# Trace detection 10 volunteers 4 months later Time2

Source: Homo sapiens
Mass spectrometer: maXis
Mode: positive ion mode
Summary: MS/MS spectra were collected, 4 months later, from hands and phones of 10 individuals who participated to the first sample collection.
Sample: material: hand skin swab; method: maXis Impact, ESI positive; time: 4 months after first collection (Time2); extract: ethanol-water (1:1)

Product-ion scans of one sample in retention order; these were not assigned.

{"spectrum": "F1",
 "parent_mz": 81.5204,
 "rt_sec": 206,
 "mz": [79.0211, 79.5181, 79.1269],
 "I": [100, 60, 24]}

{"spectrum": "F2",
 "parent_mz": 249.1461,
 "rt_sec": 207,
 "mz": [249.1471, 104.0387, 157.0881, 230.1840, 233.1496, 239.0978, 218.1292, 240.1175, 161.0541, 195.0587, 121.0987, 241.0868, 136.0454, 110.0737, 238.1140, 98.9958, 206.1183, 233.0797, 237.0189, 191.0986, 190.1122, 203.1404, 210.0947, 189.0482, 224.2800, 233.1040, 157.9649, 164.1043, 146.9767, 168.0051, 219.0914, 213.0824, 225.9731, 181.0894, 208.0114, 167.8864],
 "I": [100, 54, 53, 51, 51, 48, 47, 47, 46, 46, 45, 45, 44, 42, 42, 41, 41, 39, 39, 38, 36, 33, 33, 32, 31, 30, 30, 30, 29, 29, 29, 27, 26, 24, 22, 21]}

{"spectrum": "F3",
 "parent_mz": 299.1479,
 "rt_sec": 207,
 "mz": [299.1472, 123.0470, 220.0853, 280.0646, 247.0784, 99.0453, 267.0143, 135.1115, 267.0923, 125.0928, 194.1231, 237.0741, 245.0866, 245.1489, 183.0982, 264.2927, 213.0736, 275.2659, 253.1418, 254.0722, 109.1049, 119.0835, 191.0461, 209.1237, 177.1102, 233.1162, 241.0838, 240.2440, 101.0599, 171.1019, 121.1031, 284.1663, 143.1034, 176.9963, 297.1624, 153.1298],
 "I": [100, 67, 50, 45, 42, 39, 38, 38, 38, 37, 37, 36, 36, 35, 35, 35, 34, 34, 33, 33, 33, 32, 32, 32, 32, 32, 32, 31, 30, 30, 30, 30, 29, 29, 29, 28]}

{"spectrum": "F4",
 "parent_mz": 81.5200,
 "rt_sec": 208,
 "mz": [79.0145, 78.8880, 78.9924, 79.9167],
 "I": [100, 46, 33, 32]}

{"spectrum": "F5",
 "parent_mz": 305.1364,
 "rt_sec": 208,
 "mz": [305.1380, 137.0664, 285.1535, 172.0717, 166.9979, 293.1571, 218.0616, 247.1379, 199.0819, 210.0976, 213.0998, 182.9959, 281.1682, 214.0858, 204.1544, 297.1507, 219.0973, 107.0833, 285.1837, 147.1215, 177.0572, 258.2066, 263.1906, 287.0656, 113.1329, 197.0316, 99.0789, 167.0314, 240.0865, 157.0233, 158.0374, 237.0955, 127.0081, 189.1146, 217.2365, 223.8659],
 "I": [100, 25, 22, 22, 20, 20, 20, 20, 19, 19, 18, 18, 18, 17, 17, 17, 17, 16, 16, 16, 15, 15, 15, 15, 15, 15, 14, 14, 14, 14, 14, 14, 13, 12, 12, 12]}

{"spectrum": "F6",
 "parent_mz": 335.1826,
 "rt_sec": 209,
 "mz": [335.1835, 207.1196, 167.0716, 168.0710, 236.1128, 326.0959, 316.2060, 242.1015, 253.0834, 310.0255, 305.1216, 209.1179, 217.0458, 129.0596, 251.1210, 316.1317, 167.1060, 251.0422, 277.0902, 165.0925, 177.1287, 183.0282, 267.1506, 151.0362, 326.7036, 200.9508, 191.0986, 235.9966, 250.0939, 289.1059, 108.9989, 137.0614, 199.1324, 145.0887, 317.1729, 185.0748],
 "I": [100, 45, 45, 44, 35, 35, 33, 33, 32, 32, 32, 31, 31, 30, 29, 29, 28, 28, 28, 27, 27, 27, 27, 26, 25, 25, 24, 24, 24, 24, 24, 24, 24, 23, 22, 22]}

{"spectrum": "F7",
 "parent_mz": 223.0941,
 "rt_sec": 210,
 "mz": [223.0960, 202.0865, 210.0861, 137.0571, 200.9988, 141.9653, 174.0616, 184.0933, 192.0489, 221.1524, 113.0757, 174.9870, 192.0986, 203.0383, 183.0039, 101.0619, 174.0300, 201.1455, 187.0348, 180.9501, 182.9851, 204.1629, 207.0308, 182.0118, 97.9766, 180.1211, 221.0399, 159.9698, 199.0594, 181.0866, 192.0241, 195.0642, 193.0265, 205.9726],
 "I": [100, 56, 56, 52, 52, 51, 50, 50, 48, 48, 46, 45, 44, 44, 42, 41, 41, 41, 39, 38, 38, 35, 35, 34, 33, 33, 30, 27, 27, 25, 21, 19, 18, 10]}

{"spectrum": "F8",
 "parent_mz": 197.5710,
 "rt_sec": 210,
 "mz": [186.0614, 168.0541, 118.9706, 195.0614, 179.1129, 156.9634, 193.0182, 137.1316, 153.0854, 110.0111, 173.0966, 128.0194, 174.0090, 146.0708, 135.0768, 181.1215, 108.0349],
 "I": [100, 57, 56, 56, 56, 53, 49, 44, 44, 43, 40, 38, 38, 30, 29, 26, 13]}

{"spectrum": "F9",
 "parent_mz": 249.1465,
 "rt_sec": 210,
 "mz": [249.1482, 158.9946, 229.0964, 233.0979, 233.1526, 208.0630, 211.0766, 209.1150, 227.0724, 131.0979, 174.0300, 161.0485, 179.1048, 230.1266, 155.0270, 179.0596, 199.0818, 236.1066, 223.0625, 234.0043, 166.0322, 193.0707, 136.0732, 190.9775, 180.0036, 190.0737, 234.0743, 204.0718, 227.9670, 166.1605, 208.0199, 189.0927, 198.0890, 135.0166, 238.1877, 195.1003],
 "I": [100, 14, 12, 11, 11, 11, 11, 10, 10, 10, 10, 9, 9, 9, 9, 9, 9, 9, 9, 9, 8, 8, 8, 8, 7, 7, 7, 7, 6, 6, 6, 6, 5, 5, 4, 4]}

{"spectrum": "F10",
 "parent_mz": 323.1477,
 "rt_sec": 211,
 "mz": [323.1463, 321.1659, 181.0547, 194.0898, 293.1502, 116.0773, 301.0711, 107.0483, 183.1035, 243.1275, 279.1161, 201.0015, 310.0804, 301.0987, 229.0862, 302.1702, 313.0500, 97.9076, 121.0461, 233.0584, 304.1315, 167.1033, 269.1551, 169.1368, 163.0682, 307.1761, 209.1093, 244.1402, 263.1162, 281.1614, 109.0633, 251.1213, 321.0944, 277.1744, 289.1363, 305.1424],
 "I": [100, 18, 11, 9, 8, 8, 8, 7, 7, 7, 7, 7, 7, 6, 6, 6, 6, 6, 6, 6, 6, 6, 6, 6, 6, 5, 5, 5, 5, 5, 5, 5, 5, 5, 5, 5]}

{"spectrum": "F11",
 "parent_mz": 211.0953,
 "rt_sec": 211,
 "mz": [211.0919, 149.0573, 179.0667, 200.0806, 148.0305, 155.0889, 125.9903, 178.0516, 141.0466, 126.0364, 167.0879, 175.1503, 117.0399, 147.1194, 173.0966, 135.1161, 190.0572, 201.0495, 169.9402, 88.9532, 157.0731, 147.0273, 129.1183, 199.0958, 166.0759, 105.0337, 171.9881, 178.0994, 83.0823],
 "I": [100, 56, 56, 53, 46, 44, 42, 41, 40, 39, 39, 39, 38, 38, 38, 37, 37, 35, 35, 31, 31, 30, 29, 27, 26, 25, 24, 18, 12]}

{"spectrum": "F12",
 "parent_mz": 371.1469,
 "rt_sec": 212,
 "mz": [371.1520, 187.9341, 344.1212, 300.0394, 352.2204, 163.1267, 338.0674, 165.0490, 369.2216, 181.0515, 214.0654, 261.0735, 329.0929, 356.1908, 114.0959, 255.0851, 241.1084, 145.0623, 138.0678, 335.1682, 336.1016, 337.0655, 205.1565, 229.1163, 354.0995, 142.0221, 311.2216, 323.1376, 219.0650, 243.0189, 297.1506, 302.0941, 323.0911, 341.1482, 369.2635, 121.0702],
 "I": [100, 36, 35, 34, 33, 31, 31, 30, 29, 28, 28, 28, 28, 28, 27, 26, 25, 25, 24, 24, 24, 24, 24, 24, 24, 23, 23, 23, 23, 23, 23, 23, 22, 22, 22, 21]}

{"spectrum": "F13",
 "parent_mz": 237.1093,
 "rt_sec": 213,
 "mz": [237.1095, 205.1405, 225.0585, 220.1384, 219.1120, 141.0916, 151.0704, 176.0391, 174.0510, 123.0845, 191.1261, 183.0793, 151.0357, 188.1005, 130.0518, 175.0739, 184.0771, 195.1754, 124.9885, 213.9402, 232.0902, 123.0470, 141.1294, 139.9827, 197.0176, 137.0524, 195.1004, 189.0872, 192.1372, 168.0566, 196.0550, 181.0840, 226.0479, 115.0503],
 "I": [100, 18, 16, 15, 14, 14, 14, 14, 13, 12, 12, 12, 12, 12, 12, 12, 12, 12, 11, 10, 10, 10, 9, 9, 9, 9, 8, 7, 7, 7, 7, 7, 6, 4]}

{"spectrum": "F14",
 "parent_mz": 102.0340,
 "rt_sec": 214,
 "mz": [79.0178, 88.0246, 97.0308, 84.9482, 83.0025, 91.0262, 90.8914],
 "I": [100, 71, 54, 16, 14, 11, 7]}

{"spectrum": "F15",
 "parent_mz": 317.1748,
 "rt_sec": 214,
 "mz": [107.0495, 287.1296, 315.1740, 281.1570, 241.0590, 211.0809, 283.0735, 307.0854, 271.0767, 230.0723, 188.1203, 200.0715, 227.1684, 180.0677, 109.0737, 188.0296, 149.0590, 281.1114, 133.0660, 189.1091, 282.1568, 261.0928, 283.1527, 203.0808, 121.0308, 298.1594, 129.0912, 160.0831, 162.1001, 163.1140, 225.1063, 93.0712, 111.0447, 211.1721, 275.0777, 298.2074],
 "I": [100, 46, 37, 35, 34, 31, 31, 29, 28, 28, 27, 27, 27, 26, 26, 25, 25, 24, 24, 24, 24, 23, 23, 23, 23, 23, 22, 22, 22, 22, 22, 21, 21, 21, 21, 21]}

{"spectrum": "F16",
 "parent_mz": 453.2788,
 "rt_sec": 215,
 "mz": [453.2824, 451.2708, 237.1111, 209.0805, 435.2754, 233.0766, 297.1918, 237.1414, 303.1535, 109.1028, 263.0872, 249.1401, 149.0954, 296.1497, 253.0707, 354.1279, 393.2333, 445.2379, 223.1279, 366.1303, 420.0956, 413.1451, 161.0591, 167.1068, 188.1036, 199.0930, 266.1531, 445.2043, 197.1070, 280.0912, 335.1025, 225.1421, 233.1161, 299.0852, 450.2198, 246.1376],
 "I": [100, 58, 32, 15, 14, 13, 13, 12, 12, 11, 11, 11, 11, 10, 10, 10, 10, 10, 9, 9, 9, 9, 9, 9, 9, 9, 9, 9, 9, 9, 9, 8, 8, 8, 8, 8]}

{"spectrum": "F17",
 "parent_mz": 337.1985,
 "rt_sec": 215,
 "mz": [337.1959, 335.1872, 319.1873, 293.1366, 135.0097, 297.0443, 193.0320, 111.0888, 258.0850, 295.0637, 320.2070, 289.1430, 139.0705, 180.1398, 197.0288, 335.1390, 203.0836, 235.0934, 259.0483, 241.0682, 156.9734, 279.1294, 302.2083, 173.0625, 135.0675, 221.1168, 291.0379, 217.0429, 95.0438, 320.2961, 197.0846, 291.1602, 283.1807, 149.0566, 287.0756, 162.9869],
 "I": [100, 91, 43, 30, 29, 29, 29, 27, 27, 27, 27, 27, 26, 26, 26, 26, 25, 25, 25, 24, 23, 23, 23, 23, 23, 23, 23, 22, 22, 22, 21, 20, 20, 20, 20, 19]}

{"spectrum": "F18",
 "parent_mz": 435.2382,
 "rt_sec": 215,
 "mz": [435.2335, 433.2246, 213.1152, 265.1117, 241.1146, 287.0900, 351.1174, 360.1583, 417.2646, 175.0976, 209.0598, 293.0071, 316.1317, 271.1538, 301.1781, 333.1562, 259.0451, 211.0940, 243.0344, 181.0625, 204.0747, 349.1308, 396.1156, 89.0621, 245.0491, 406.1483, 243.0810, 303.0877, 139.0353, 175.0792, 183.1278, 215.1266, 253.1055, 312.1562, 330.2058, 209.0706],
 "I": [100, 61, 51, 38, 33, 33, 32, 32, 32, 31, 31, 31, 30, 30, 30, 30, 29, 29, 29, 28, 28, 28, 28, 27, 27, 27, 27, 27, 26, 26, 26, 26, 26, 26, 26, 25]}

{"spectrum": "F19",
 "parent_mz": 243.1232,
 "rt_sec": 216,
 "mz": [225.1139, 207.1032, 189.0937, 115.0368, 221.0844, 151.1230, 110.0675, 173.8647, 133.0977, 161.1003, 111.0795, 200.1053, 206.1412, 197.0037, 109.0301, 154.1239, 180.1024, 201.0976, 200.1701, 233.0767, 197.1434, 226.1208, 111.0406, 145.1007, 107.0854, 128.0622, 143.0844, 152.1315, 149.0591, 153.0460, 141.0207, 151.1095, 225.1481, 151.1190, 139.0787, 131.0524],
 "I": [100, 69, 50, 37, 33, 32, 29, 29, 28, 28, 27, 27, 27, 26, 25, 25, 25, 25, 24, 23, 23, 23, 22, 22, 22, 22, 22, 21, 19, 19, 18, 17, 17, 17, 17, 16]}

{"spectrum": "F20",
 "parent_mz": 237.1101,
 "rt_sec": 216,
 "mz": [237.1099, 195.1022, 227.1294, 227.0874, 215.1413, 124.0469, 109.0654, 219.0678, 184.0528, 215.1150, 151.0729, 194.9797, 227.0514, 163.0759, 194.0926, 207.0566, 221.1051, 193.8403, 187.0239, 211.0594],
 "I": [100, 87, 41, 34, 33, 32, 32, 30, 29, 27, 24, 24, 21, 17, 16, 13, 13, 11, 9, 9]}

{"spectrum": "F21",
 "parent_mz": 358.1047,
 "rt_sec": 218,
 "mz": [153.0235, 287.0945, 326.0802, 335.0893, 317.0625, 288.0962, 185.0110, 289.0959, 356.2787, 259.0389, 281.1150, 281.1683, 348.1760, 339.0784, 274.0523, 347.0912, 167.0006, 97.0667, 296.1465, 317.1021, 130.9978, 146.9937, 161.0222, 313.1066, 177.0494, 326.2579, 177.0162, 202.9704, 247.0348, 274.1643, 151.0827, 219.0164, 135.0006, 165.0644, 193.0571, 340.0943],
 "I": [100, 89, 69, 66, 60, 58, 57, 49, 43, 43, 41, 40, 40, 39, 38, 38, 37, 36, 36, 36, 36, 36, 35, 35, 35, 35, 34, 34, 34, 34, 34, 34, 33, 32, 32, 32]}

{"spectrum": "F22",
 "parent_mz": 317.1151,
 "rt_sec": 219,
 "mz": [317.1168, 107.0501, 149.0613, 185.0398, 260.1043, 291.0397, 235.0772, 250.0367, 146.0279, 167.0236, 133.0512, 189.1281, 298.0983, 128.0261, 219.0090, 110.9734, 171.0012, 287.1094, 155.0245, 192.0931, 199.1155, 231.0196, 142.1052, 206.0863, 309.1046, 233.0372, 109.0987, 139.0752, 231.0717, 257.1682, 259.1028, 229.0647, 265.1897, 277.2109, 283.1682, 88.0433],
 "I": [100, 43, 31, 24, 21, 18, 17, 15, 15, 15, 14, 14, 14, 13, 13, 13, 13, 13, 13, 13, 13, 13, 13, 13, 13, 13, 12, 12, 12, 12, 12, 12, 12, 12, 12, 12]}

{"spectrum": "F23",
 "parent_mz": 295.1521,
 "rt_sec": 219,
 "mz": [295.1535, 95.0885, 135.1207, 277.1753, 154.0572, 191.0986, 119.0922, 123.0425, 105.0684, 129.0573, 283.1071, 185.0938, 125.0619, 259.2085, 273.1073, 259.1732, 140.0745, 237.0852, 277.1413, 181.0813, 217.0693, 271.0719, 285.0930, 248.0053, 249.1026, 111.0762, 133.0514, 201.0016, 183.0955, 185.1235, 231.9568, 217.1162, 205.1109, 240.1205, 265.0957, 213.1085],
 "I": [100, 38, 36, 36, 35, 35, 35, 34, 33, 33, 31, 31, 30, 29, 29, 29, 28, 28, 28, 28, 28, 28, 28, 27, 27, 25, 25, 25, 24, 24, 24, 24, 23, 23, 23, 23]}

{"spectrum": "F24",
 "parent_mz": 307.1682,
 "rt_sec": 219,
 "mz": [307.1664, 131.0488, 107.0516, 209.0690, 207.0623, 133.1017, 147.0780, 227.0724, 265.1378, 286.1558, 209.1006, 285.1097, 297.1571, 159.0810, 123.0492, 179.1049, 256.1225, 290.1762, 157.1280, 273.1106, 185.1425, 145.0479, 284.0924, 251.1683, 171.1175, 173.0983, 283.1137, 199.0650, 265.0989, 245.2112, 100.9199, 117.0701, 169.0877, 232.0963, 177.1313, 272.2003],
 "I": [100, 49, 47, 40, 36, 31, 29, 29, 29, 28, 28, 28, 27, 26, 26, 26, 25, 25, 24, 24, 24, 23, 23, 23, 22, 22, 22, 21, 21, 21, 21, 21, 21, 20, 19, 19]}

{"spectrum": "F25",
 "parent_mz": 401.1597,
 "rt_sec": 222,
 "mz": [383.1387, 399.2201, 216.0998, 288.9029, 195.0642, 243.1307, 319.1113, 341.2108, 95.9385, 232.1600, 185.1154, 84.0795, 198.1422, 229.1555, 231.0878, 249.0532, 292.0677, 399.2098, 153.0756, 185.0856, 379.1346, 97.0642, 245.1412, 273.0876, 137.0617, 232.0842, 157.0856, 351.1046, 371.1514, 178.0968, 167.0749, 183.0955, 184.0555, 382.1321, 399.1129, 354.1205],
 "I": [100, 67, 60, 58, 55, 54, 49, 49, 48, 48, 45, 44, 44, 44, 43, 43, 43, 43, 41, 41, 41, 41, 41, 41, 40, 40, 39, 39, 39, 38, 38, 38, 38, 38, 38, 37]}

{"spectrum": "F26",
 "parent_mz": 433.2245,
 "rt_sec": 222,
 "mz": [433.2271, 307.1709, 431.2198, 247.0847, 293.2101, 131.0501, 245.1364, 175.0645, 209.0690, 418.1929, 243.1493, 327.1636, 411.1211, 415.4665, 228.1173, 221.0844, 283.1741, 375.2210, 413.2505, 239.1655, 249.0846, 308.0942, 181.0467, 387.1869, 126.0990, 181.0741, 262.1197, 404.1535, 416.1361, 234.0561, 288.0713, 350.1208, 167.0681, 295.0719, 370.0998, 161.0554],
 "I": [100, 80, 56, 42, 39, 36, 36, 35, 35, 35, 35, 35, 34, 34, 33, 33, 32, 32, 32, 32, 32, 32, 31, 31, 31, 31, 31, 31, 31, 30, 30, 30, 29, 29, 29, 28]}

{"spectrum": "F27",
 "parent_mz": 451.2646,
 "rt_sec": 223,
 "mz": [451.2675, 449.2540, 121.0417, 417.2489, 329.0350, 449.1720, 403.0841, 434.3072, 352.0970, 191.0984, 225.0793, 313.1074, 449.2190, 151.1119, 236.1035, 378.1854, 277.1743, 411.1447, 295.0922, 393.2195, 285.1196, 291.0717, 307.1166, 374.1017, 205.0794, 325.1081, 385.1920, 251.1302, 368.1703, 151.0752, 377.2223, 109.1007, 125.0285, 356.1718, 449.0885, 165.0865],
 "I": [100, 31, 13, 12, 12, 11, 11, 11, 11, 11, 11, 11, 11, 10, 10, 10, 10, 10, 10, 10, 10, 10, 10, 10, 9, 9, 9, 9, 9, 9, 9, 9, 9, 9, 9, 9]}

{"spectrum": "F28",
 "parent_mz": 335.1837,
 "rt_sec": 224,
 "mz": [335.1832, 134.0310, 257.1268, 197.0177, 316.1071, 331.1434, 252.0650, 307.0995, 184.1122, 301.2197, 270.0932, 277.0553, 288.0931, 111.0469, 128.0469, 170.9952, 241.0900, 241.1302, 333.2139, 205.0540, 235.1780, 251.1243, 315.1489, 214.0597, 255.0815, 276.1649, 237.1415, 277.1679, 223.0953, 293.1333, 307.1274, 311.0813, 263.0938, 241.0374, 317.0667, 77.0394],
 "I": [100, 17, 16, 16, 16, 16, 15, 15, 15, 15, 15, 14, 14, 14, 14, 14, 14, 14, 14, 13, 13, 13, 13, 13, 13, 13, 12, 12, 12, 12, 11, 11, 10, 10, 10, 10]}

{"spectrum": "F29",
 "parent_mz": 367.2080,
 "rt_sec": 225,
 "mz": [367.2119, 365.2253, 365.2000, 225.1034, 293.0987, 161.1349, 227.9941, 223.0941, 135.0421, 291.1569, 321.1802, 254.0850, 352.1198, 193.1179, 307.1937, 143.0868, 306.6707, 319.1397, 365.1289, 110.1030, 167.0668, 197.1071, 306.0993, 311.2393, 189.1169, 251.1306, 317.1234, 307.1065, 129.0935, 192.1042, 227.1985, 286.0617, 305.2190, 100.1218, 177.0546, 276.2046],
 "I": [100, 68, 37, 35, 30, 29, 28, 27, 26, 26, 26, 26, 25, 24, 24, 24, 24, 24, 24, 23, 23, 23, 23, 23, 22, 22, 22, 21, 21, 21, 21, 21, 21, 20, 20, 20]}

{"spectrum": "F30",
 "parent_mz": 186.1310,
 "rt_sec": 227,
 "mz": [181.1256, 163.1146, 145.1030, 146.1071, 162.0104, 143.9986, 151.1171, 164.0076, 143.9565, 186.1300, 117.9808, 161.9673, 116.9733, 128.9806, 103.9576, 127.0755, 145.9580, 167.1075, 75.0264, 84.9560, 118.8622, 158.1127, 169.1215, 170.1584, 99.0632, 149.0665, 123.1288, 122.8507, 93.1270, 173.0654, 183.2062],
 "I": [100, 63, 58, 49, 45, 45, 41, 41, 41, 38, 37, 36, 34, 34, 32, 32, 32, 32, 31, 30, 30, 30, 28, 27, 26, 26, 23, 22, 17, 5, 4]}

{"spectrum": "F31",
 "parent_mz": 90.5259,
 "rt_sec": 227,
 "mz": [88.0218, 79.0161, 88.0022],
 "I": [100, 29, 26]}

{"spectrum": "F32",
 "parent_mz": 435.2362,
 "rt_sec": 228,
 "mz": [435.2426, 433.2316, 235.0928, 265.1464, 417.7169, 124.0801, 134.0587, 209.1036, 217.0488, 395.1024, 187.1111, 197.0791, 244.1092, 211.0915, 426.2081, 123.0426, 253.1391, 234.0592, 389.1765, 160.0555, 181.0465, 270.0833, 363.2343, 377.1879, 179.0037, 377.2321, 397.2257, 191.0656, 359.1117, 399.3109, 428.0673, 428.1867, 133.0558, 139.0846, 161.1299, 263.0970],
 "I": [100, 57, 32, 21, 20, 19, 19, 19, 19, 19, 17, 17, 17, 17, 16, 16, 16, 16, 15, 15, 15, 15, 15, 15, 15, 15, 15, 14, 14, 14, 14, 14, 14, 14, 14, 14]}

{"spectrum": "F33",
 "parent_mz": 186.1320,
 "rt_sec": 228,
 "mz": [163.1167, 186.1285, 117.9799, 143.9604, 143.9994, 97.9924, 142.0862, 84.9614, 125.9829, 146.9622, 152.0382, 181.1233, 141.9985, 164.1247, 99.9705, 171.0993, 128.1162, 131.0592, 145.9542, 126.0991, 127.0933, 145.1079, 114.9565, 117.0249, 146.0829, 162.0052, 85.0275, 116.9754, 171.1254, 155.0791, 175.0950, 170.2179],
 "I": [100, 94, 62, 60, 51, 47, 40, 38, 38, 37, 37, 37, 36, 36, 35, 35, 33, 33, 33, 32, 31, 31, 30, 30, 28, 28, 25, 22, 18, 17, 17, 11]}

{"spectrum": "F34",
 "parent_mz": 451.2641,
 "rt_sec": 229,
 "mz": [451.2610, 449.2485, 449.2152, 245.1380, 442.1691, 227.1301, 267.1735, 431.2322, 210.1177, 289.0651, 155.0988, 223.1248, 307.1899, 369.1371, 332.2159, 168.0720, 126.0699, 135.0883, 225.1062, 351.1193, 243.1212, 133.0512, 241.1317, 141.0915, 363.1848, 373.1400, 389.2807, 145.0335, 409.1056, 167.1162, 375.2150, 413.2169, 279.1160, 188.1032, 227.0753, 333.1707],
 "I": [100, 69, 43, 30, 26, 25, 24, 24, 20, 20, 20, 20, 20, 20, 19, 19, 19, 19, 19, 19, 18, 18, 18, 18, 18, 17, 17, 17, 17, 17, 17, 17, 17, 16, 16, 16]}

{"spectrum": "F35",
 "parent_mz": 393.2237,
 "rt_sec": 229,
 "mz": [391.2112, 221.1185, 269.0636, 309.1359, 307.6645, 123.0848, 131.0523, 386.1339, 200.1249, 143.1081, 167.0750, 164.0456, 223.1219, 357.1303, 379.1731, 209.1495, 319.1963, 248.1368, 347.1773, 291.0853, 331.2155, 361.2341, 186.0588, 391.2771, 260.0582, 375.1625, 251.1272, 329.2444, 313.1450, 277.2306, 377.2249, 184.1742, 225.1450, 219.1001, 247.0689, 287.1666],
 "I": [100, 20, 20, 20, 19, 19, 19, 19, 18, 18, 18, 18, 18, 17, 17, 16, 16, 16, 16, 16, 16, 15, 15, 15, 14, 14, 14, 14, 14, 13, 13, 13, 13, 13, 13, 13]}

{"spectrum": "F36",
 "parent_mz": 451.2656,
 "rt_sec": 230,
 "mz": [451.2656, 449.2504, 349.1493, 375.2112, 227.1343, 434.2505, 413.2167, 237.1095, 441.7424, 207.1109, 287.0857, 226.0777, 142.9986, 257.0948, 433.2533, 391.6837, 114.0895, 306.1026, 339.1111, 373.1554, 384.1733, 400.1184, 431.2403, 140.0792, 297.1677, 98.1066, 213.1055, 245.1207, 195.1420, 310.1761, 174.0983, 312.1245, 319.1395, 335.1807, 385.1570, 405.1942],
 "I": [100, 97, 29, 29, 26, 25, 23, 23, 21, 20, 20, 20, 20, 20, 19, 18, 18, 18, 18, 18, 18, 18, 18, 17, 17, 17, 17, 17, 17, 17, 17, 17, 17, 17, 16, 16]}

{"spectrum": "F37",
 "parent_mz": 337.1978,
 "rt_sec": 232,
 "mz": [337.2002, 335.1822, 276.0555, 313.2014, 296.0846, 99.0433, 172.9892, 326.6891, 316.1281, 257.2448, 279.1793, 325.1082, 293.0718, 177.0863, 317.1197, 223.1011, 191.0627, 253.0732, 270.1028, 291.0565, 298.1429, 317.0878, 166.0886, 265.1151, 285.1265, 209.1178, 154.0645, 267.0630, 321.2192, 123.0403, 189.1747, 213.1462, 269.2008, 175.1160, 319.1466, 317.2083],
 "I": [100, 70, 27, 27, 26, 23, 23, 22, 22, 21, 21, 21, 21, 20, 20, 20, 20, 19, 19, 19, 19, 19, 19, 19, 18, 18, 18, 18, 18, 17, 17, 17, 16, 16, 16, 15]}

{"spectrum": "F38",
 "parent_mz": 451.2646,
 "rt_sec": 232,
 "mz": [451.2673, 449.2445, 449.2093, 413.2645, 449.1266, 333.1671, 335.1244, 237.1085, 393.2253, 93.0731, 291.0956, 327.1425, 249.1505, 179.1101, 405.1822, 109.0945, 198.0973, 237.2057, 245.1410, 123.0469, 278.0863, 210.1350, 207.0565, 390.2238, 419.1090, 432.2426, 137.0617, 393.1898, 305.1215, 347.2219, 351.2275, 150.0618, 221.0606, 251.0768, 175.1107, 209.0488],
 "I": [100, 46, 26, 17, 14, 14, 13, 12, 12, 12, 11, 11, 11, 11, 11, 11, 11, 11, 11, 10, 10, 10, 10, 10, 10, 10, 10, 10, 10, 10, 10, 10, 9, 9, 9, 9]}

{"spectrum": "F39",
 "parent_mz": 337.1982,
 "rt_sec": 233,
 "mz": [337.2003, 335.1924, 173.0756, 188.0296, 149.0566, 269.0539, 99.0472, 191.0545, 265.1410, 161.0591, 223.1339, 304.1003, 319.1502, 197.1042, 128.0734, 173.1306, 196.0773, 229.1133, 282.0899, 288.8825, 209.1150, 222.0916, 335.1357, 291.1211, 125.0909, 317.2083, 166.0964, 183.1008, 197.0511, 157.1430, 182.0623, 203.0439, 286.1187, 303.1397, 257.0724, 301.1229],
 "I": [100, 42, 22, 20, 18, 18, 17, 17, 17, 16, 16, 16, 16, 16, 15, 15, 15, 15, 15, 15, 15, 15, 15, 15, 15, 14, 14, 14, 14, 13, 13, 13, 13, 12, 12, 12]}

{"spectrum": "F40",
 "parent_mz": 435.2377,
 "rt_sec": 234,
 "mz": [435.2422, 223.0922, 433.2367, 136.0779, 229.1374, 205.1394, 139.0423, 279.1926, 171.0628, 349.2461, 175.1266, 220.0970, 181.0488, 197.1237, 225.1003, 237.1077, 296.1599, 204.0804, 277.1479, 375.1766, 392.2197, 91.0566, 198.0721, 397.1581, 148.0305, 236.0944, 417.2621, 249.1568, 269.1192, 273.1106, 424.0986, 233.0766, 279.1574, 321.1661, 331.1649, 349.6553],
 "I": [100, 22, 22, 16, 15, 14, 14, 14, 13, 13, 13, 13, 13, 13, 13, 13, 13, 12, 12, 12, 12, 12, 12, 12, 12, 12, 12, 11, 11, 11, 11, 11, 11, 11, 11, 11]}
